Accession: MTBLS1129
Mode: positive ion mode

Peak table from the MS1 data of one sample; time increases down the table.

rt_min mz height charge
3.77 834.424 6.0e3 -
3.77 925.880 5.8e3 -
3.77 771.898 5.5e3 3
3.77 861.253 5.5e3 -
3.77 918.089 5.4e3 -
3.77 747.015 5.1e3 1
3.77 747.812 5.1e3 -
3.77 868.477 5.0e3 -
3.77 860.847 5.0e3 -
3.77 893.748 4.7e3 -
3.77 853.059 4.6e3 1
3.77 653.642 4.5e3 -
3.77 652.929 4.4e3 1
3.77 861.453 4.1e3 -
3.77 714.591 4.0e3 -
3.77 766.245 4.0e3 -
3.77 947.109 3.9e3 -
3.77 770.904 3.8e3 2
3.77 734.405 3.7e3 3
3.77 659.208 3.7e3 -
3.77 925.678 3.7e3 1
3.78 658.777 1.9e4 -
3.78 653.212 1.2e4 -
3.78 929.269 9.1e3 -
3.78 747.209 9.1e3 -
3.78 653.076 8.7e3 -
3.78 921.277 8.1e3 -
3.78 929.474 8.0e3 -
3.78 933.766 7.0e3 2
3.78 658.355 6.9e3 -
3.78 769.069 6.5e3 -
3.78 929.675 6.0e3 -
3.78 789.256 5.8e3 -
3.78 765.248 4.8e3 -
3.78 734.570 4.4e3 -
3.78 868.225 4.0e3 -
3.78 926.478 4.0e3 -
3.78 918.682 1.2e4 -
3.79 385.147 2.0e4 1
3.79 686.775 1.1e4 -
3.79 572.314 7.4e3 3
3.79 664.936 7.2e3 -
3.79 686.975 6.7e3 -
3.79 665.132 5.5e3 -
3.79 665.334 4.8e3 -
3.80 686.575 1.1e4 -
3.80 572.481 7.2e3 -
3.80 572.149 4.2e3 -
3.80 857.964 4.1e3 2
3.80 687.178 4.1e3 -
3.80 664.737 3.7e3 -
3.80 858.209 3.6e3 -
3.80 835.442 6.6e3 3
3.80 686.379 5.7e3 -
3.80 827.645 4.3e3 -
3.80 827.845 4.3e3 -
3.80 257.979 4.3e3 -
3.81 838.052 4.1e3 -
3.82 204.174 5.2e3 -
3.82 440.263 3.9e3 -
3.82 710.035 9.1e3 3
3.82 852.240 8.5e3 -
3.82 703.712 4.9e3 -
3.82 848.843 4.4e3 -
3.82 801.686 3.7e3 -
3.83 843.854 2.0e4 1
3.83 851.841 1.5e4 -
3.83 852.043 1.3e4 -
3.83 851.638 1.1e4 -
3.83 709.871 8.4e3 3
3.83 848.645 5.1e3 -
3.83 732.552 4.1e3 1
3.83 859.434 4.0e3 -
3.83 676.795 5.3e3 2
3.83 848.440 3.8e3 -
3.83 703.886 3.6e3 -
3.84 465.216 4.4e3 -
3.84 315.175 3.9e3 -
3.84 807.633 9.6e3 -
3.84 807.437 9.2e3 -
3.84 808.048 5.7e3 -
3.84 815.027 5.1e3 -
3.84 892.735 4.4e3 -
3.84 807.250 3.9e3 -
3.85 807.832 7.0e3 -
3.85 819.203 5.6e3 -
3.85 126.990 4.9e3 -
3.85 679.526 4.2e3 -
3.85 818.938 4.2e3 2
3.85 819.692 4.2e3 -
3.86 867.067 9.2e3 -
3.86 866.666 8.5e3 1
3.86 867.270 6.5e3 -
3.86 758.566 6.2e3 -
3.86 686.775 4.4e3 -
3.86 361.198 4.1e3 -
3.86 866.463 3.9e3 -
3.86 866.874 1.1e4 -
3.87 167.548 4.5e3 -
3.88 126.995 4.7e3 -
3.88 218.974 3.8e3 -
3.88 399.769 6.8e3 -
3.89 272.936 9.4e3 -
3.90 257.975 3.6e3 -
3.91 272.933 8.3e3 -
3.91 236.999 6.0e3 -
3.91 782.565 7.0e3 -
3.92 699.129 5.2e3 2
3.92 699.378 4.8e3 -
3.93 655.557 8.8e3 -
3.93 818.942 8.7e3 2
3.93 819.191 8.6e3 -
3.93 655.350 8.5e3 -
3.93 177.955 4.6e3 -
3.93 783.424 4.4e3 -
3.93 655.754 6.4e3 -
3.93 818.686 5.3e3 1
3.93 655.154 4.9e3 1
3.94 257.979 4.3e3 -
3.94 784.582 3.6e3 -
3.94 787.598 3.7e3 -
3.96 231.904 6.0e3 -
3.96 760.583 1.8e4 -
4.00 786.598 7.3e3 -
4.01 231.907 8.6e3 -
4.01 280.096 8.3e3 -
4.01 273.955 8.2e3 -
4.02 126.990 4.9e3 -
4.02 90.526 4.6e3 -
4.04 272.933 8.1e3 -
4.04 177.953 5.1e3 -
4.05 805.195 6.2e3 2
4.05 805.444 5.7e3 -
4.09 115.963 3.7e3 -
4.13 299.108 7.8e3 -
4.14 833.468 7.4e3 -
4.14 782.568 3.9e3 -
4.14 833.216 3.9e3 2
4.15 988.642 4.3e3 -
4.15 126.996 4.5e3 -
4.17 177.956 4.6e3 -
4.17 375.235 6.4e3 -
4.17 810.606 3.7e3 -
4.17 255.010 3.6e3 -
4.18 786.595 3.6e3 -
4.19 272.933 8.2e3 -
4.20 213.145 6.4e3 -
4.21 861.991 7.8e3 -
4.21 861.734 7.0e3 2
4.21 471.183 1.7e4 1
4.21 272.936 8.0e3 -
4.21 357.137 5.3e3 -
4.21 861.484 3.7e3 1
4.23 226.182 6.8e3 -
4.25 126.994 4.6e3 -
4.25 257.975 3.8e3 -
4.25 382.155 3.8e3 -
4.27 472.133 5.2e3 -
4.28 470.137 6.2e3 -
4.28 439.164 5.6e3 -
4.28 292.069 4.7e3 -
4.29 202.216 1.2e4 1
4.29 290.074 1.1e4 -
4.31 177.951 5.2e3 -
4.32 126.990 4.8e3 -
4.35 199.184 1.5e4 1
4.36 262.236 1.4e4 -
4.38 282.907 3.6e3 -
4.38 760.579 5.8e3 -
4.39 163.074 3.7e3 -
4.40 245.135 4.7e3 -
4.41 272.933 8.6e3 -
4.41 246.151 7.9e3 -
4.41 216.098 5.6e3 -
4.41 273.955 3.7e3 -
4.43 210.186 4.6e3 -
4.43 181.085 4.0e3 -
4.44 627.533 4.0e3 -
4.46 257.131 4.4e3 -
4.47 218.151 6.4e3 -
4.48 236.999 6.2e3 -
4.49 177.954 5.1e3 -
4.49 90.507 4.0e3 -
4.51 362.890 2.4e4 -
4.51 318.879 1.2e4 -
4.51 231.908 9.2e3 -
4.51 100.110 4.7e3 -
4.52 126.102 4.1e3 -
4.52 627.539 3.7e3 1
4.53 353.147 3.9e3 -
4.54 261.110 5.8e3 -
4.56 557.219 7.0e3 1
4.59 257.975 3.7e3 -
4.60 287.173 9.1e3 1
4.62 367.136 7.4e3 -
4.64 250.177 2.5e4 1
4.64 215.092 5.3e3 -
4.64 257.979 3.6e3 -
4.65 272.936 9.1e3 -
4.65 261.110 4.4e3 -
4.65 282.903 4.0e3 -
4.66 208.943 7.0e3 -
4.66 130.967 3.0e4 -
4.67 279.092 1.1e4 1
4.67 301.074 5.2e3 -
4.69 126.994 5.3e3 -
4.69 272.933 8.4e3 -
4.70 271.188 1.1e4 -
4.70 177.950 4.6e3 -
4.70 82.014 6.5e3 -
4.71 177.955 4.4e3 -
4.72 226.200 5.2e3 -
4.72 223.063 3.9e3 -
4.74 292.153 2.1e4 1
4.74 236.999 6.0e3 -
4.74 126.990 4.8e3 -
4.74 583.258 4.6e3 1
4.76 147.035 5.1e3 -
4.77 237.002 5.9e3 -
4.77 156.041 9.8e3 -
4.78 359.290 5.6e3 -
4.78 206.190 3.8e3 -
4.78 257.979 3.6e3 -
4.81 177.955 5.1e3 -
4.83 355.264 1.5e4 1
4.83 373.273 5.5e3 1
4.83 353.156 4.4e3 -
4.86 309.132 9.6e3 -
4.86 475.239 5.7e3 1
4.86 240.232 3.8e3 -
4.87 272.936 8.7e3 -
4.87 365.275 4.6e3 -
4.87 255.157 4.6e3 -
4.88 177.955 5.0e3 -
4.88 219.899 3.9e3 -
4.89 350.142 3.9e3 -
4.90 257.975 3.9e3 -
4.90 171.140 4.1e3 -
4.92 256.954 4.0e3 -
4.93 219.896 3.6e3 -
4.94 288.291 7.2e3 -
4.94 126.991 5.2e3 -
4.95 272.933 8.5e3 -
4.97 344.221 5.1e3 -
4.97 627.538 4.0e3 -
4.98 288.287 1.0e4 1
4.98 134.117 6.0e3 -
4.98 141.983 5.7e3 -
4.98 583.256 3.8e3 -
4.98 257.975 3.6e3 -
4.98 185.115 7.4e3 -
4.98 385.306 6.4e3 1
4.98 177.951 4.6e3 -
5.00 272.936 8.6e3 -
5.01 279.092 8.6e3 -
5.01 316.054 1.5e4 -
5.01 188.920 1.4e4 -
5.01 318.880 1.3e4 -
5.01 101.950 9.9e3 -
5.01 231.909 9.6e3 -
5.01 273.954 6.5e3 -
5.01 100.111 5.8e3 -
5.01 192.940 4.2e3 -
5.01 229.142 4.0e3 -
5.01 77.037 3.9e3 -
5.02 255.945 1.5e4 -
5.02 158.961 1.2e4 -
5.02 176.554 4.6e3 -
5.02 282.903 3.9e3 -
5.02 414.300 9.7e3 -
5.02 254.246 6.6e3 -
5.03 272.257 1.1e4 -
5.03 143.996 2.6e4 -
5.03 255.942 1.3e4 -
5.03 260.238 4.4e3 -
5.06 236.999 5.1e3 -
5.07 229.139 4.0e3 -
5.07 98.961 4.0e3 -
5.08 272.933 8.9e3 -
5.08 73.532 4.8e3 -
5.09 443.232 4.4e3 -
5.10 244.264 4.1e3 -
5.11 535.205 1.9e4 1
5.11 318.106 1.1e4 1
5.12 272.936 8.1e3 -
5.13 229.142 3.8e3 -
5.14 254.249 1.0e4 -
5.14 218.151 5.7e3 1
5.15 272.933 8.2e3 -
5.15 232.930 7.2e3 -
5.16 214.252 1.4e4 -
5.16 329.001 4.3e3 -
5.16 348.991 7.7e3 1
5.16 251.000 3.8e3 -
5.17 327.008 4.2e3 -
5.18 388.305 1.0e4 1
5.19 419.239 5.1e3 -
5.19 160.986 7.5e3 -
5.19 256.299 7.4e3 -
5.19 177.954 4.6e3 -
5.20 289.104 4.0e3 -
5.20 462.341 5.2e3 -
5.20 288.291 3.6e3 -
5.21 230.249 2.8e4 1
5.21 228.267 6.3e3 -
5.22 230.246 2.6e4 1
5.22 255.945 1.3e4 -
5.22 344.282 8.2e3 -
5.22 229.139 3.9e3 -
5.25 272.933 8.2e3 -
5.27 238.216 6.8e3 -
5.27 839.056 3.9e3 -
5.28 839.661 1.1e4 -
5.28 839.265 1.0e4 1
5.28 839.864 7.7e3 -
5.28 847.048 7.4e3 -
5.28 847.256 6.5e3 -
5.28 847.454 4.8e3 -
5.28 840.063 4.4e3 -
5.28 462.341 3.8e3 -
5.28 839.460 1.3e4 -
5.28 839.257 9.2e3 1
5.28 847.247 6.2e3 -
5.28 846.849 5.5e3 1
5.29 272.936 8.1e3 -
5.31 272.933 8.2e3 -
5.32 174.127 2.1e4 1
5.32 298.274 9.6e3 -
5.32 320.255 4.7e3 1
5.34 324.235 1.6e4 1
5.34 236.999 5.6e3 -
5.35 237.002 4.4e3 -
5.35 272.936 8.3e3 -
5.39 282.907 4.0e3 -
5.41 279.092 8.4e3 -
5.41 358.296 5.4e3 -
5.41 437.193 2.5e4 1
5.41 415.211 7.8e3 1
5.42 414.321 7.0e3 1
5.43 429.368 2.4e4 1
5.43 268.264 9.1e3 -
5.43 430.369 5.6e3 -
5.44 346.198 2.0e4 1
5.45 307.129 1.2e4 1
5.45 482.324 9.8e3 1
5.45 521.218 7.6e3 -
5.45 459.633 7.6e3 -
5.45 230.122 7.0e3 -
5.45 325.139 1.4e4 1
5.45 159.077 1.3e4 -
5.45 538.205 4.0e3 -
5.47 168.026 4.1e3 -
5.47 288.197 6.5e3 -
5.48 288.200 5.6e3 -
5.48 177.951 4.2e3 -
5.48 395.324 3.9e3 1
5.49 370.295 1.6e4 -
5.49 337.234 5.6e3 -
5.50 468.309 1.7e4 1
5.50 293.209 6.9e3 -
5.50 253.633 4.1e3 2
5.51 457.230 7.5e3 -
5.51 362.890 2.6e4 -
5.51 188.920 1.5e4 -
5.51 316.054 1.1e4 -
5.51 280.096 7.7e3 -
5.51 77.038 5.0e3 -
5.51 192.940 4.6e3 -
5.51 216.952 3.6e3 -
5.52 239.966 9.0e3 -
5.52 539.208 1.3e4 -
5.53 258.278 5.9e3 -
5.53 177.954 3.6e3 -
5.54 318.299 1.2e4 1
5.54 531.266 1.0e4 1
5.54 229.139 3.8e3 -
5.55 272.200 1.7e4 1
5.55 459.378 7.9e3 1
5.55 256.168 4.7e3 -
5.55 369.350 8.8e3 1
5.58 288.200 9.0e3 -
5.59 455.382 9.1e3 1
5.59 231.904 5.9e3 -
5.60 426.261 7.6e3 -
5.61 760.575 6.4e3 -
5.61 346.308 4.7e3 1
5.62 382.316 1.7e4 1
5.62 175.133 7.8e3 1
5.62 295.607 7.8e3 2
5.62 282.277 6.6e3 -
5.62 149.059 5.2e3 -
5.62 321.130 4.9e3 1
5.62 569.251 4.6e3 1
5.63 490.289 1.9e4 1
5.63 552.261 1.2e4 1
5.63 262.637 8.9e3 -
5.63 468.531 8.8e3 -
5.64 263.201 1.4e4 1
5.65 272.933 7.8e3 -
5.65 603.533 4.4e3 -
